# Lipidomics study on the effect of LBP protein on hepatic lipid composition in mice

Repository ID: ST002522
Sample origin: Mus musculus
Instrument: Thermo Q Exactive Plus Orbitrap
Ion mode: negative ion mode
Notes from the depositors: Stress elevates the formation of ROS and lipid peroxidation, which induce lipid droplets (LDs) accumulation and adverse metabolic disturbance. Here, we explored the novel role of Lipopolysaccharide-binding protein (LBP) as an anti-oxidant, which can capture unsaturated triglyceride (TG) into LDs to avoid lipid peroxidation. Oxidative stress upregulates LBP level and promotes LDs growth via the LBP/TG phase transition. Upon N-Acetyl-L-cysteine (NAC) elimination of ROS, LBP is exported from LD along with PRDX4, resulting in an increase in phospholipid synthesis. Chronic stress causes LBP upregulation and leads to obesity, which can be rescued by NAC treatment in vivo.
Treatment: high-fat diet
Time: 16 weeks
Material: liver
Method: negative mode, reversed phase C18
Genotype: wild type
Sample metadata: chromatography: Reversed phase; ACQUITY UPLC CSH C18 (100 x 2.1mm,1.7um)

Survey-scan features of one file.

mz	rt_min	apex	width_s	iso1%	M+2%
406.8778	0.22	4.4e4	40	-	-
628.8701	0.26	4.4e4	30	-	-
656.8205	0.31	4.7e4	23	-	-
770.7952	0.31	4.4e4	40	-	-
214.9923	0.31	4.3e4	27	-	-
708.8240	0.33	4.1e4	15	-	-
604.8073	0.38	3.9e4	35	-	-
386.8571	0.42	5.2e4	12	-	-
605.8418	0.44	4.0e4	19	-	-
458.8765	0.47	4.7e4	23	-	-
588.6878	0.49	4.4e4	13	-	-
301.5391	0.49	4.2e4	13	-	-
489.8255	0.60	4.3e4	28	-	-
790.7781	0.62	4.3e4	22	-	-
754.8217	0.62	4.1e4	34	-	-
492.6137	0.67	3.9e4	34	-	-
232.9222	0.69	7.8e4	8	-	-
536.8184	0.69	3.9e4	5	-	-
445.1535	1.02	3.5e5	5	-	-
598.2429	1.02	2.9e5	5	-	-
264.0262	1.06	2.8e5	5	-	-
443.8762	1.06	2.6e5	11	-	-
511.8628	1.06	2.0e5	7	-	-
212.9191	1.06	1.4e5	13	-	-
257.0736	1.08	3.6e5	37	-	-
216.0470	1.08	2.3e5	43	-	-
246.0368	1.08	2.3e5	19	-	-
527.8367	1.08	1.8e5	11	-	-
348.8934	1.10	2.7e5	21	-	-
392.9196	1.10	2.4e5	23	-	-
308.9585	1.10	2.4e5	20	-	-
487.9018	1.10	2.1e5	10	-	-
264.9326	1.10	2.1e5	30	-	-
215.0516	1.10	1.9e5	8	-	-
500.8415	1.10	1.6e5	16	-	-
584.8025	1.10	1.2e5	16	-	-
503.8755	1.10	1.0e5	12	-	-
596.3176	1.13	2.8e5	10	25	-
508.8279	1.13	1.4e5	15	-	-
544.8676	1.13	1.2e5	20	-	-
436.9452	1.13	6.7e4	23	-	-
426.8649	1.13	6.6e4	15	-	-
364.8670	1.15	3.3e5	21	-	-
453.2829	1.15	2.8e5	10	-	-
374.2423	1.15	2.7e5	8	27	-
620.3173	1.15	1.6e5	15	-	-
257.1374	1.15	1.5e5	12	-	-
668.7640	1.15	1.0e5	11	-	-
223.1321	1.15	9.0e4	11	-	-
644.3172	1.15	8.6e4	13	-	-
349.1995	1.15	6.9e4	8	-	-
215.0184	1.17	1.1e5	27	-	-
368.9582	1.17	8.9e4	16	-	-
410.8918	1.17	8.7e4	12	-	-
352.9845	1.17	8.2e4	8	-	-
468.8929	1.17	7.2e4	15	-	-
255.1220	1.17	6.0e4	15	-	-
482.8253	1.17	5.0e4	13	-	-
470.0210	1.17	4.1e4	19	-	-
324.9323	1.19	3.2e5	20	-	-
296.8802	1.19	2.9e5	20	-	-
424.8676	1.19	2.6e5	13	-	-
340.9061	1.19	2.5e5	19	-	-
492.8541	1.19	2.4e5	19	-	-
432.8541	1.19	2.3e5	20	-	-
516.8151	1.19	2.3e5	20	-	-
380.8412	1.19	2.3e5	16	-	-
576.8156	1.19	2.1e5	15	-	-
560.8411	1.19	1.9e5	18	-	-
476.8805	1.19	1.8e5	22	-	-
464.8023	1.19	1.8e5	15	-	-
644.8025	1.19	1.4e5	18	-	-
240.9714	1.19	1.3e5	20	-	-
600.7766	1.19	1.3e5	16	-	-
616.7506	1.19	1.3e5	15	-	-
534.7874	1.19	1.3e5	12	-	-
684.7380	1.19	1.3e5	15	-	-
728.7632	1.19	1.2e5	11	-	-
536.8800	1.19	1.2e5	13	-	-
241.1427	1.19	9.4e4	18	-	-
450.8265	1.19	9.3e4	12	-	-
700.7110	1.19	9.0e4	11	-	-
494.8525	1.19	8.1e4	15	-	-
620.8411	1.19	8.0e4	13	-	-
380.9695	1.19	7.9e4	20	-	-
688.8281	1.19	7.6e4	11	-	-
366.8652	1.19	7.5e4	18	-	-
552.8545	1.19	7.4e4	11	-	-
464.9304	1.19	6.6e4	12	-	-
662.7748	1.19	6.3e4	8	-	-
676.7502	1.19	5.5e4	5	-	-
326.9305	1.19	4.6e4	13	-	-
267.1585	1.19	4.6e4	8	-	-
253.1426	1.19	4.6e4	22	-	-
309.1686	1.22	3.2e5	12	28	-
273.0476	1.22	1.6e5	23	-	-
395.2414	1.22	1.1e5	11	-	-
548.7629	1.22	1.0e5	11	-	-
232.0210	1.22	9.5e4	20	-	-
744.7376	1.22	7.8e4	8	-	-
255.1582	1.22	7.5e4	50	-	-
217.0504	1.22	4.8e4	27	-	-
209.1529	1.22	4.5e4	8	-	-
398.8642	1.22	4.5e4	17	-	-
510.8266	1.22	4.3e4	8	-	-
532.7891	1.24	2.3e5	18	-	-
473.2360	1.24	9.8e4	12	-	-
407.2777	1.24	8.2e4	11	-	-
267.1122	1.24	7.6e4	9	-	-
281.1738	1.24	6.6e4	26	-	-
405.1871	1.24	5.9e4	8	-	-
516.2705	1.24	5.0e4	16	-	-
594.7875	1.24	4.7e4	8	-	-
236.1036	1.26	2.2e5	9	-	-
532.2646	1.26	8.6e4	13	-	-
361.1610	1.26	7.8e4	8	-	-
377.1347	1.26	7.0e4	7	-	-
604.3228	1.26	6.2e4	16	-	-
602.7755	1.26	5.4e4	13	-	-
510.7977	1.26	4.4e4	15	-	-
221.1528	1.28	1.6e5	11	-	-
342.8760	1.30	8.4e4	23	-	-
241.0236	1.30	7.8e4	27	-	-
390.2375	1.30	7.3e4	8	-	-
220.1449	1.30	6.5e4	9	-	-
361.2361	1.30	5.5e4	14	-	-
666.0565	1.33	1.1e5	14	-	-
386.9026	1.33	7.2e4	19	-	-
643.2853	1.33	6.5e4	11	-	-
470.8633	1.33	6.3e4	19	-	-
498.9158	1.33	5.0e4	18	-	-
249.1477	1.33	4.7e4	20	-	-
646.7728	1.33	4.3e4	8	-	-
426.8368	1.35	1.3e5	22	-	-
322.1639	1.35	6.8e4	11	-	-
538.8518	1.35	6.7e4	23	-	-
855.1947	1.35	5.8e4	11	-	-
622.8125	1.35	5.7e4	16	-	-
286.8628	1.35	4.9e4	16	-	-
703.2463	1.37	2.3e5	12	36	-
454.8892	1.37	1.0e5	23	-	-
771.2334	1.37	8.2e4	11	-	-
606.2215	1.37	7.5e4	11	-	-
494.8241	1.37	7.5e4	16	-	-
606.8395	1.37	5.7e4	19	-	-
578.7862	1.37	4.8e4	17	-	-
430.1536	1.40	2.1e5	5	-	-
340.1228	1.40	2.1e5	5	-	-
610.3120	1.40	7.8e4	11	-	-
555.2698	1.40	7.2e4	12	-	-
787.2067	1.40	6.0e4	10	-	-
562.8120	1.40	4.9e4	17	-	-
360.2193	1.40	4.6e4	10	-	-
219.9837	1.40	3.8e4	11	-	-
595.2859	1.42	1.9e5	14	31	-
687.2728	1.42	1.7e5	12	41	-
221.0105	1.42	1.5e5	28	-	-
311.1666	1.42	1.1e5	11	-	-
531.2694	1.42	1.1e5	12	-	-
522.2591	1.42	8.0e4	7	-	-
223.0064	1.42	5.2e4	8	-	-
217.1061	1.42	5.1e4	24	-	-
620.2589	1.42	4.1e4	8	-	-
586.3120	1.44	1.4e5	14	43	-
410.8631	1.44	1.4e5	20	-	-
263.0067	1.44	9.4e4	18	-	-
481.2543	1.44	5.1e4	5	-	-
410.2344	1.46	1.7e5	11	25	-
582.2213	1.46	1.3e5	12	-	-
238.9168	1.46	5.9e4	24	-	-
378.0866	1.46	5.8e4	14	-	-
590.2467	1.46	4.4e4	12	-	-
498.2595	1.49	1.0e5	13	29	-
566.2469	1.49	7.9e4	28	-	-
650.2077	1.49	7.1e4	8	-	-
302.9416	1.49	6.9e4	21	-	-
478.8504	1.49	5.9e4	19	-	-
645.3008	1.49	4.4e4	11	-	-
203.0125	1.49	3.9e4	9	-	-
386.2345	1.51	2.6e5	12	32	-
214.9982	1.51	1.0e5	22	-	-
765.2782	1.51	6.6e4	7	-	-
541.1323	1.51	5.0e4	13	-	-
229.0133	1.51	4.3e4	8	-	-
207.1008	1.51	4.2e4	16	-	-
325.1820	1.53	2.4e5	9	-	-
546.2711	1.53	1.2e5	12	-	-
370.9283	1.53	8.4e4	21	-	-
438.9152	1.53	6.9e4	20	-	-
536.2962	1.53	6.6e4	11	-	-
552.3063	1.55	2.1e5	12	40	-
656.3523	1.55	2.0e5	15	-	-
474.2595	1.55	1.5e5	9	-	-
748.3011	1.55	1.1e5	9	-	-
570.2790	1.55	1.0e5	13	-	-
520.2645	1.55	7.1e4	13	-	-
421.2964	1.55	6.8e4	5	-	-
448.2707	1.55	6.4e4	7	-	-
272.2294	1.55	5.8e4	27	-	-
283.2623	1.55	5.7e4	24	-	-
